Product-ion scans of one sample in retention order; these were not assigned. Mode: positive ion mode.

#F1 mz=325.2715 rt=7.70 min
++++ (> 50 %):
325.270
++ (5–20 %):
81.071,95.081,287.314,288.883,297.101,307.156,307.185,308.317,309.229

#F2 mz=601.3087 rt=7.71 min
++++ (> 50 %):
601.309
+++ (20–50 %):
315.096,427.353,599.452
++ (5–20 %):
133.088,309.280,409.336,428.364,527.227,590.898

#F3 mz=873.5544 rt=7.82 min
++++ (> 50 %):
309.281,873.553
+++ (20–50 %):
151.114,164.982,192.187,213.131,305.215,339.211,870.566,871.570

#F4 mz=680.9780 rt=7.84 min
++++ (> 50 %):
133.086,678.444,679.455,680.972
+++ (20–50 %):
117.090,161.119,177.114,339.727,557.306,677.931

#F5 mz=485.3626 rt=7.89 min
++++ (> 50 %):
213.111,231.122,313.269
+++ (20–50 %):
161.136,176.096,210.112,233.153,274.264,358.001,359.222

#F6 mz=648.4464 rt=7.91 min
++++ (> 50 %):
137.133,173.009,199.147,277.947,563.414,585.526,586.850,598.864,631.457,645.467

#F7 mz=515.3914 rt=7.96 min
++++ (> 50 %):
515.391
++ (5–20 %):
133.085,177.109,333.193
+ (≤ 5 %):
89.062,144.077,232.122,395.238,505.371,507.358

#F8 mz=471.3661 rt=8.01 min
++++ (> 50 %):
133.087,469.373,471.364
+++ (20–50 %):
133.023,177.118,188.109,201.192,362.207,463.342,463.814

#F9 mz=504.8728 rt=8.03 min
++++ (> 50 %):
133.089,227.131,246.143,284.139,314.278,494.315,502.229
+++ (20–50 %):
175.096,199.127,373.228

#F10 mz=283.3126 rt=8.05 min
++++ (> 50 %):
99.002,99.093,111.098,111.137,115.089,125.118,209.235,213.217,231.091,265.295

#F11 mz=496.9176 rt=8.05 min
++++ (> 50 %):
496.918
+++ (20–50 %):
89.075,188.134,210.149,254.189,276.221,373.272,374.272,486.431,493.927

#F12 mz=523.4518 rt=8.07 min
++++ (> 50 %):
523.452
+++ (20–50 %):
521.436
+ (≤ 5 %):
133.108,195.134,209.115,211.130,229.173,267.169,375.320,521.524

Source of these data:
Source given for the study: Homo sapiens
Acquired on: maXis
Preparation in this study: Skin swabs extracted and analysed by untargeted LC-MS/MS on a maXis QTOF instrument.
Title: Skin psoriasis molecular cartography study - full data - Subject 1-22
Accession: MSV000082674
